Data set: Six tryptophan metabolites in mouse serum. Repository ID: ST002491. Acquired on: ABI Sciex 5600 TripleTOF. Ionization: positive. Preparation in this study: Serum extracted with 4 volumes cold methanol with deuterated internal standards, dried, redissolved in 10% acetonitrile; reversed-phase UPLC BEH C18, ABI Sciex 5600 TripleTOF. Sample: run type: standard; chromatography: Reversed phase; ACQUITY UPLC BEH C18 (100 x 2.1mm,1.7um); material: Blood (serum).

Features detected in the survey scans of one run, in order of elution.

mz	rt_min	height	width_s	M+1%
144.9849	10.73	9.4e1	14	-
79.0207	10.73	8.5e1	21	-
204.0970	10.73	6.6e1	10	-
121.9682	10.73	6.2e1	33	-
335.1263	10.77	5.2e2	223	-
67.0216	10.77	3.7e2	181	-
341.0941	10.77	3.5e2	12	-
401.2163	10.77	2.1e2	33	-
101.9637	10.77	2.0e2	21	-
311.1417	10.77	1.8e2	29	-
395.2636	10.77	1.7e2	19	-
358.1981	10.77	1.3e2	21	-
140.9615	10.77	1.2e2	50	-
289.2024	10.77	9.8e1	21	-
167.1072	10.77	9.0e1	26	-
223.1317	10.77	8.6e1	50	-
213.1459	10.81	8.5e2	10	-
363.1788	10.81	7.3e1	36	-
209.9339	10.85	1.7e2	17	-
367.2119	10.85	7.9e1	14	-
253.1792	10.89	9.5e1	14	-
263.1621	10.89	8.4e1	14	-
223.9883	10.89	8.1e1	36	-
369.1930	10.93	2.6e2	29	-
426.3080	10.93	2.0e2	59	-
499.2088	10.93	1.5e2	21	-
341.1604	10.93	1.3e2	29	-
311.1785	10.93	1.2e2	19	-
441.2061	10.93	1.1e2	17	-
257.2491	10.93	1.1e2	29	-
217.8591	10.93	9.8e1	17	-
277.1416	10.93	9.0e1	36	-
392.8144	10.93	8.7e1	14	-
164.1434	10.93	8.6e1	26	-
288.9233	10.93	8.1e1	10	-
253.9083	10.93	7.9e1	17	-
517.2954	10.93	7.8e1	14	-
186.9811	10.93	6.3e1	14	-
349.1962	10.97	3.3e2	17	-
157.0830	10.97	3.1e2	36	-
369.2005	10.97	3.1e2	19	-
330.1915	10.97	2.9e2	12	-
142.9648	10.97	2.9e2	33	-
335.2203	10.97	2.5e2	55	-
807.5799	10.97	2.3e2	12	-
437.2393	10.97	2.3e2	24	-
296.8617	10.97	2.1e2	10	-
373.1870	10.97	1.8e2	21	-
358.2007	10.97	1.8e2	12	-
115.9383	10.97	1.7e2	19	-
69.0107	10.97	1.7e2	24	-
307.1902	10.97	1.7e2	14	-
97.9540	10.97	1.6e2	12	-
178.1220	10.97	1.4e2	31	-
271.1134	10.97	1.2e2	48	-
165.0909	10.97	1.2e2	24	-
59.0488	10.97	1.1e2	14	-
360.2070	10.97	1.0e2	36	-
247.8924	10.97	8.7e1	38	-
155.0685	10.97	8.4e1	40	-
130.1592	10.97	8.4e1	40	-
135.1161	10.97	6.3e1	14	-
227.1259	11.01	4.7e2	10	-
381.1882	11.01	8.3e1	38	-
109.1005	11.01	5.4e1	26	-
261.1106	11.09	8.4e2	12	-
445.2420	11.09	8.4e1	24	-
228.1959	11.09	7.7e1	21	-
159.9634	11.13	2.8e2	95	-
390.2530	11.13	2.5e2	14	-
527.2978	11.13	2.3e2	26	-
251.1848	11.13	2.1e2	24	-
805.5553	11.13	1.8e2	21	-
291.1589	11.13	1.7e2	14	-
56.0493	11.13	1.4e2	59	-
235.1292	11.13	1.4e2	10	-
505.3363	11.13	1.4e2	17	-
483.3542	11.13	1.3e2	31	-
117.9585	11.13	1.3e2	121	-
297.1692	11.13	1.3e2	33	-
251.1262	11.13	1.1e2	45	-
299.1841	11.13	1.0e2	24	-
75.0436	11.13	9.8e1	69	-
123.0808	11.13	9.6e1	40	-
215.0890	11.13	7.3e1	17	-
197.1546	11.13	6.6e1	17	-
103.9565	11.13	5.5e1	21	-
285.1315	11.17	4.9e2	48	-
313.1626	11.17	4.0e2	45	-
293.1717	11.17	3.9e2	10	-
213.1479	11.17	3.5e2	14	-
353.1570	11.17	3.4e2	14	-
396.2557	11.17	3.1e2	14	-
351.2146	11.17	3.1e2	17	-
68.9932	11.17	3.0e2	366	-
409.2846	11.17	2.2e2	21	-
91.0136	11.17	2.0e2	12	-
293.1961	11.17	1.8e2	24	-
414.2716	11.17	1.6e2	26	-
415.2291	11.17	1.6e2	21	-
352.2413	11.17	1.6e2	12	-
293.8555	11.17	1.6e2	78	-
101.0598	11.17	1.2e2	55	-
82.0136	11.17	1.2e2	40	-
195.1365	11.17	1.2e2	12	-
223.1685	11.17	1.2e2	57	-
167.9179	11.17	1.2e2	71	-
100.1113	11.17	1.2e2	12	-
388.2566	11.17	1.1e2	24	-
219.8975	11.17	9.0e1	45	-
153.0911	11.17	9.0e1	31	-
151.0343	11.17	9.0e1	36	-
290.8589	11.17	8.3e1	26	-
79.9968	11.17	8.1e1	19	-
233.1512	11.25	3.9e2	10	-
61.0394	11.25	2.2e2	254	-
374.2226	11.25	1.7e2	38	-
442.3349	11.29	1.1e2	17	-
153.0541	11.29	8.1e1	38	-
59.0488	11.29	6.3e1	14	-
241.8843	11.33	2.6e2	159	-
285.2786	11.33	1.2e2	21	-
201.0725	11.33	1.1e2	14	-
355.1092	11.33	1.1e2	33	-
161.0964	11.33	1.1e2	71	-
160.9642	11.33	7.4e1	17	-
73.9442	11.33	6.9e1	14	-
255.1217	11.37	4.0e2	21	-
149.0227	11.37	3.3e2	12	-
138.9764	11.37	3.3e2	10	-
153.1276	11.37	2.9e2	10	-
211.0948	11.37	2.9e2	33	-
303.8841	11.37	2.7e2	52	-
102.0918	11.37	2.4e2	12	-
365.1943	11.37	2.2e2	17	-
313.1433	11.37	2.1e2	40	-
245.0778	11.37	2.1e2	10	-
399.2595	11.37	1.8e2	19	-
313.2354	11.37	1.7e2	19	-
321.1679	11.37	1.6e2	57	-
310.2236	11.37	1.3e2	24	-
367.2059	11.37	1.1e2	29	-
289.1233	11.37	1.0e2	36	-
410.2783	11.37	8.9e1	33	-
62.0237	11.37	8.7e1	40	-
156.0422	11.37	8.3e1	12	-
258.1397	11.37	7.1e1	40	-
447.2928	11.41	3.7e2	26	37
171.1376	11.41	1.5e2	45	-
119.0865	11.41	7.2e1	38	-
271.0939	11.45	7.6e2	12	-
249.1130	11.45	1.5e2	33	-
432.2736	11.45	1.5e2	33	-
204.0998	11.45	8.4e1	12	-
351.2349	11.48	3.5e2	33	31
343.1737	11.48	2.5e2	126	-
327.1773	11.48	1.9e2	48	-
296.8627	11.48	1.8e2	19	-
547.3452	11.48	1.7e2	17	-
256.0771	11.48	1.6e2	14	-
512.3467	11.48	1.4e2	14	-
432.2789	11.48	1.3e2	31	-
369.2245	11.48	1.3e2	21	-
252.1593	11.48	1.2e2	19	-
274.1705	11.48	1.1e2	29	-
191.1037	11.48	9.8e1	24	-
135.1169	11.48	9.1e1	19	-
79.0206	11.48	6.3e1	38	-
329.1936	11.52	4.1e2	26	-
173.0786	11.52	3.4e2	124	-
481.2598	11.52	3.2e2	14	-
258.8869	11.52	2.7e2	100	-
332.2099	11.52	2.5e2	12	-
97.9987	11.52	2.4e2	10	-
453.3043	11.52	2.4e2	26	-
265.1791	11.52	2.3e2	14	-
91.5044	11.52	2.2e2	14	-
336.1299	11.52	2.0e2	50	-
69.0442	11.52	1.8e2	12	-
169.1215	11.52	1.6e2	33	-
193.1210	11.52	1.5e2	33	-
257.2469	11.52	1.4e2	50	-
125.0932	11.52	1.3e2	38	-
186.9813	11.52	1.2e2	48	-
302.1642	11.52	1.1e2	21	-
129.0520	11.52	9.4e1	29	-
121.9667	11.52	9.1e1	38	-
293.2048	11.56	2.0e2	12	-
484.3492	11.56	1.5e2	76	-
267.1568	11.56	1.3e2	26	-
240.1961	11.56	1.0e2	21	-
309.1678	11.56	9.7e1	24	-
395.2607	11.56	8.7e1	21	-
103.9548	11.56	7.8e1	17	-
205.0858	11.56	7.7e1	67	-
109.1012	11.56	7.1e1	14	-
263.1605	11.60	1.1e2	24	-
807.5710	11.60	9.0e1	14	-
285.1685	11.60	6.0e1	17	-
128.9507	11.64	3.8e2	211	-
